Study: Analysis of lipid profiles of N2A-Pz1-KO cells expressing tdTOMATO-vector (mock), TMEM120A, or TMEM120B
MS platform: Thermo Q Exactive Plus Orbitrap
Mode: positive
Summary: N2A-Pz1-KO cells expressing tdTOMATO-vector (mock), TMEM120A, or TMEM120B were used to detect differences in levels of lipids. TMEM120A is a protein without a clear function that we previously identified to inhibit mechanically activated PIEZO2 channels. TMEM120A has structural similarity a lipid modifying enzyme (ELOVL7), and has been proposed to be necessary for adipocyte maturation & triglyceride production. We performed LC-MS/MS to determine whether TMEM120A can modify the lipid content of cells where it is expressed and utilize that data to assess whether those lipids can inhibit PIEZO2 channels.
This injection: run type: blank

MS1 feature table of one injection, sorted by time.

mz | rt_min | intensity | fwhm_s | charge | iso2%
754.691 | 15.94 | 5.0e4 | 15 | 1 | -
607.958 | 15.94 | 3.2e4 | 422 | - | -
793.710 | 15.94 | 3.0e4 | 13 | - | -
452.321 | 15.94 | 1.6e4 | 23 | - | -
752.564 | 15.95 | 1.4e4 | 5 | - | -
792.706 | 15.96 | 5.2e4 | 12 | - | -
576.571 | 15.96 | 4.3e4 | 12 | - | -
454.867 | 15.96 | 1.5e4 | 15 | - | -
448.232 | 15.96 | 1.4e4 | 52 | - | -
455.298 | 15.96 | 1.3e4 | 37 | - | -
468.322 | 15.97 | 1.4e4 | 13 | - | -
538.555 | 15.98 | 3.8e4 | 13 | 1 | -
521.529 | 15.98 | 2.3e4 | 13 | - | -
439.382 | 15.98 | 1.5e4 | 8 | - | -
392.993 | 15.98 | 1.4e4 | 17 | - | -
636.701 | 15.99 | 4.1e4 | 17 | 1 | -
651.720 | 15.99 | 3.3e4 | 15 | - | -
643.606 | 15.99 | 1.3e4 | 13 | - | -
780.706 | 16.00 | 5.4e4 | 12 | 1 | -
577.574 | 16.00 | 2.1e4 | 13 | - | -
654.638 | 16.00 | 1.5e4 | 13 | - | -
902.393 | 16.00 | 1.3e4 | 16 | - | -
547.544 | 16.00 | 1.3e4 | 9 | - | -
625.045 | 16.01 | 4.0e4 | 442 | - | -
378.357 | 16.01 | 2.9e4 | 252 | - | -
508.004 | 16.01 | 1.4e4 | 38 | - | -
543.510 | 16.01 | 1.4e4 | 10 | - | -
526.555 | 16.02 | 1.6e4 | 16 | - | -
631.674 | 16.02 | 1.5e4 | 13 | - | -
655.671 | 16.02 | 1.4e4 | 4 | - | -
533.920 | 16.02 | 1.4e4 | 19 | - | -
450.357 | 16.02 | 1.3e4 | 7 | - | -
579.926 | 16.03 | 2.6e4 | 118 | - | -
338.290 | 16.03 | 1.4e4 | 11 | - | -
602.586 | 16.03 | 1.3e4 | 8 | - | -
531.511 | 16.04 | 2.8e4 | 16 | - | -
958.691 | 16.04 | 2.5e4 | 12 | - | -
314.268 | 16.04 | 1.3e4 | 10 | - | -
315.252 | 16.04 | 1.3e4 | 8 | - | -
410.347 | 16.05 | 2.2e4 | 175 | - | -
584.473 | 16.05 | 2.2e4 | 232 | - | -
414.269 | 16.05 | 1.6e4 | 40 | - | -
807.725 | 16.06 | 3.5e4 | 11 | - | -
594.907 | 16.06 | 1.3e4 | 20 | - | -
538.592 | 16.06 | 1.3e4 | 9 | - | -
959.694 | 16.06 | 1.8e4 | 11 | - | -
433.330 | 16.06 | 1.6e4 | 4 | - | -
764.784 | 16.06 | 1.5e4 | 13 | - | -
302.196 | 16.06 | 1.3e4 | 41 | - | -
818.722 | 16.07 | 3.2e4 | 13 | 1 | -
700.626 | 16.07 | 2.8e4 | 12 | - | -
567.909 | 16.07 | 2.4e4 | 10 | - | -
773.662 | 16.07 | 2.0e4 | 13 | - | -
770.714 | 16.07 | 1.9e4 | 12 | - | -
358.150 | 16.07 | 1.4e4 | 17 | - | -
358.258 | 16.07 | 1.4e4 | 31 | - | -
565.946 | 16.07 | 1.4e4 | 25 | - | -
413.216 | 16.08 | 1.3e4 | 20 | - | -
524.576 | 16.10 | 2.5e4 | 14 | - | -
422.383 | 16.10 | 1.9e4 | 353 | - | -
590.586 | 16.11 | 1.4e4 | 9 | - | -
701.630 | 16.11 | 1.3e4 | 8 | - | -
567.914 | 16.12 | 3.5e4 | 19 | - | -
507.549 | 16.12 | 1.6e4 | 18 | - | -
898.769 | 16.13 | 2.6e4 | 12 | 1 | -
334.202 | 16.13 | 1.7e4 | 142 | - | -
451.908 | 16.13 | 1.4e4 | 4 | - | -
844.738 | 16.13 | 1.4e4 | 5 | - | -
311.294 | 16.13 | 1.3e4 | 6 | - | -
799.678 | 16.13 | 1.6e4 | 11 | - | -
482.337 | 16.13 | 1.6e4 | 24 | - | -
358.310 | 16.13 | 1.5e4 | 9 | - | -
1115.920 | 16.13 | 1.3e4 | 5 | - | -
762.805 | 16.14 | 1.4e4 | 16 | - | -
748.789 | 16.15 | 1.9e4 | 22 | - | -
453.441 | 16.15 | 1.4e4 | 20 | - | -
509.529 | 16.15 | 1.3e4 | 10 | - | -
1137.902 | 16.16 | 1.8e4 | 10 | 1 | -
478.446 | 16.16 | 1.6e4 | 159 | - | -
518.332 | 16.16 | 1.3e4 | 22 | - | -
668.654 | 16.17 | 1.7e4 | 9 | - | -
561.916 | 16.18 | 3.6e4 | 456 | - | -
462.369 | 16.18 | 1.5e4 | 157 | - | -
321.315 | 16.18 | 1.5e4 | 16 | - | -
340.269 | 16.18 | 1.5e4 | 77 | - | -
585.952 | 16.18 | 1.4e4 | 17 | - | -
535.544 | 16.19 | 4.0e4 | 11 | - | -
504.930 | 16.19 | 3.9e4 | 436 | - | -
832.738 | 16.19 | 2.7e4 | 11 | 1 | -
500.321 | 16.19 | 2.0e4 | 201 | - | -
656.618 | 16.19 | 1.9e4 | 18 | - | -
550.911 | 16.19 | 1.8e4 | 400 | - | -
852.800 | 16.19 | 1.8e4 | 18 | 1 | -
565.566 | 16.19 | 1.4e4 | 82 | - | -
579.590 | 16.19 | 5.1e4 | 12 | 1 | -
561.560 | 16.19 | 2.6e4 | 11 | - | -
583.542 | 16.21 | 2.6e4 | 11 | - | -
557.526 | 16.21 | 2.3e4 | 13 | - | -
337.329 | 16.21 | 1.4e4 | 26 | - | -
394.300 | 16.21 | 1.4e4 | 7 | - | -
